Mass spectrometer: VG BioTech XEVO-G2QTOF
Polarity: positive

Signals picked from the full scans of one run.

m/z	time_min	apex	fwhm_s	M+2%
511.192	6.04	2.2e2	5	-
441.154	6.04	1.9e2	1	-
128.947	6.04	1.1e2	2	-
529.208	6.04	2.9e2	1	-
565.148	6.04	2.6e2	4	-
186.959	6.04	1.8e2	3	-
634.315	6.04	1.3e2	4	-
295.228	6.05	1.9e2	1	-
193.119	6.05	1.7e2	2	-
133.098	6.05	1.5e2	4	-
175.147	6.05	1.3e2	4	-
287.235	6.05	2.0e2	1	-
231.050	6.05	1.5e2	1	-
301.223	6.05	1.4e2	3	-
1001.511	6.05	1.1e2	3	-
154.990	6.06	2.0e2	1	-
623.215	6.06	1.9e2	1	-
163.034	6.06	1.5e2	3	-
171.992	6.06	1.5e2	3	-
510.199	6.06	1.2e2	1	-
223.991	6.06	1.1e2	1	-
529.192	6.06	1.7e2	3	-
484.200	6.06	1.6e2	3	-
155.105	6.06	1.2e2	2	-
211.133	6.06	3.0e2	3	-
634.299	6.06	1.8e2	3	-
153.126	6.06	1.5e2	4	-
188.957	6.06	1.3e2	3	-
151.112	6.06	1.3e2	1	-
157.999	6.06	1.2e2	5	-
112.519	6.06	1.1e2	6	-
207.066	6.06	1.1e2	5	-
579.228	6.06	1.8e2	3	-
224.166	6.06	1.8e2	3	-
1000.500	6.06	1.7e2	4	-
544.226	6.06	1.5e2	3	-
145.048	6.06	1.2e2	3	-
477.210	6.06	1.2e2	2	-
130.965	6.07	2.5e2	6	-
530.211	6.07	2.1e2	2	-
184.981	6.07	1.2e2	3	-
184.988	6.09	1.4e2	4	-
111.518	6.09	1.2e2	3	-
130.047	6.09	1.1e2	3	-
110.020	6.10	3.8e2	5	-
579.236	6.10	2.8e2	4	-
186.954	6.10	2.1e2	4	-
153.128	6.10	1.5e2	4	-
449.110	6.10	3.5e2	4	-
622.200	6.10	2.9e2	3	-
646.270	6.11	3.0e2	1	-
483.210	6.11	2.1e2	3	-
111.521	6.11	2.0e2	5	-
209.153	6.11	1.7e2	1	-
225.151	6.11	1.2e2	6	-
147.929	6.11	1.2e2	2	-
624.196	6.12	4.1e2	4	-
186.957	6.12	1.9e2	2	-
1000.484	6.12	1.8e2	2	-
139.112	6.12	1.2e2	1	-
441.307	6.12	1.2e2	1	-
149.929	6.12	2.2e2	1	-
629.252	6.12	1.2e2	1	-
223.990	6.13	2.0e2	1	-
188.958	6.13	1.3e2	1	-
91.505	6.13	1.3e2	2	-
128.951	6.13	2.6e2	4	-
646.263	6.13	2.0e2	1	-
616.288	6.13	1.8e2	3	-
453.268	6.13	1.8e2	1	-
317.215	6.13	1.7e2	3	-
539.195	6.13	1.2e2	1	-
171.135	6.13	1.1e2	3	-
449.105	6.13	2.8e2	3	-
135.116	6.13	1.6e2	2	-
509.175	6.13	1.2e2	2	-
169.978	6.13	2.3e2	2	-
560.282	6.13	2.2e2	3	-
533.253	6.13	2.0e2	1	-
622.179	6.13	1.8e2	1	-
553.194	6.14	2.5e2	2	-
532.241	6.14	2.4e2	1	-
90.506	6.14	2.2e2	1	-
532.267	6.14	2.0e2	1	-
674.234	6.14	1.7e2	3	-
163.039	6.14	3.3e2	7	-
483.190	6.14	1.4e2	1	-
688.253	6.14	1.4e2	1	-
515.225	6.15	4.5e2	3	-
153.126	6.15	2.3e2	1	-
453.260	6.15	2.5e2	1	-
94.045	6.15	1.2e2	3	-
400.358	6.15	4.2e2	3	-
533.261	6.15	2.2e2	3	-
401.356	6.15	1.3e2	2	-
634.320	6.16	1.7e2	2	-
139.988	6.16	1.2e2	1	-
109.101	6.16	1.1e2	1	-
560.292	6.16	3.8e2	2	-
171.146	6.16	2.2e2	2	-
186.984	6.16	1.6e2	1	-
515.233	6.16	3.5e2	3	-
554.187	6.16	1.4e2	2	-
537.213	6.16	1.4e2	2	-
163.040	6.17	3.5e2	3	-
449.112	6.17	1.8e2	1	-
239.165	6.17	1.6e2	2	-
126.971	6.17	1.3e2	1	-
184.984	6.17	2.3e2	1	-
553.207	6.17	1.3e2	1	-
151.109	6.17	1.2e2	2	-
634.302	6.17	2.4e2	1	-
441.305	6.17	1.3e2	1	-
355.103	6.17	1.3e2	1	-
688.250	6.17	1.8e2	1	-
623.208	6.18	3.2e2	2	-
169.975	6.18	2.2e2	1	-
635.304	6.18	2.1e2	2	-
130.966	6.18	2.0e2	3	-
102.035	6.18	1.2e2	2	-
139.985	6.18	1.9e2	1	-
171.993	6.18	1.1e2	1	-
459.312	6.18	2.7e2	1	-
453.268	6.18	1.9e2	1	-
154.993	6.18	1.7e2	1	-
423.286	6.18	1.6e2	2	-
616.303	6.18	1.5e2	1	-
483.190	6.18	1.1e2	2	-
423.297	6.19	1.3e2	1	-
171.138	6.19	1.3e2	1	-
182.987	6.19	1.2e2	2	-
497.214	6.19	3.1e2	1	-
689.267	6.19	2.3e2	3	-
293.212	6.19	1.2e2	2	-
659.326	6.19	1.1e2	1	-
449.110	6.19	2.6e2	2	-
542.212	6.19	1.8e2	3	-
147.932	6.19	1.5e2	1	-
169.978	6.19	2.8e2	1	-
511.195	6.19	2.7e2	1	-
156.988	6.19	2.0e2	1	-
498.227	6.19	1.5e2	1	-
616.279	6.19	1.4e2	2	-
227.162	6.19	1.2e2	1	-
541.198	6.20	3.0e2	1	-
90.503	6.20	2.4e2	1	-
153.128	6.20	2.0e2	2	-
400.361	6.20	1.9e2	2	-
441.304	6.20	1.9e2	2	-
639.183	6.20	2.9e2	4	-
163.037	6.20	2.7e2	3	-
650.306	6.20	1.7e2	3	-
628.266	6.20	1.6e2	1	-
405.277	6.20	1.2e2	5	-
481.187	6.20	3.0e2	2	-
295.226	6.20	2.5e2	2	-
190.959	6.20	1.3e2	7	-
450.113	6.21	1.2e2	2	-
650.295	6.21	1.8e2	2	-
188.953	6.21	1.1e2	6	-
639.171	6.22	2.2e2	4	-
541.222	6.22	2.1e2	4	-
692.264	6.23	2.6e2	2	-
377.108	6.23	3.3e2	2	-
110.018	6.23	3.1e2	5	-
690.214	6.23	1.5e2	2	-
171.142	6.23	1.4e2	3	-
139.985	6.23	1.2e2	3	-
369.115	6.24	4.6e2	3	-
112.015	6.24	3.1e2	4	-
692.248	6.24	2.4e2	1	-
497.225	6.24	2.0e2	2	-
718.273	6.24	1.4e2	2	-
385.088	6.25	3.4e2	2	-
406.603	6.25	3.2e2	2	-
691.231	6.25	2.9e2	4	-
719.280	6.25	2.7e2	2	-
1347.409	6.25	2.0e2	4	-
164.036	6.25	1.8e2	3	-
696.214	6.25	1.1e2	2	-
634.302	6.26	2.2e2	6	-
450.115	6.26	1.2e2	3	-
406.609	6.29	1.6e2	4	-
595.193	6.29	1.2e2	3	-
708.360	6.31	2.0e2	2	-
616.298	6.31	1.6e2	3	-
423.291	6.31	1.7e2	1	-
188.956	6.31	1.2e2	3	-
123.116	6.31	1.1e2	4	-
537.224	6.31	1.1e2	1	-
565.149	6.32	2.8e2	2	-
169.976	6.32	2.0e2	3	-
355.106	6.32	1.8e2	4	-
190.957	6.32	1.7e2	2	-
609.141	6.32	1.2e2	2	-
130.009	6.32	1.1e2	4	-
295.226	6.32	2.3e2	2	-
223.168	6.32	1.7e2	6	-
449.102	6.33	1.6e2	2	-
545.234	6.33	1.5e2	3	-
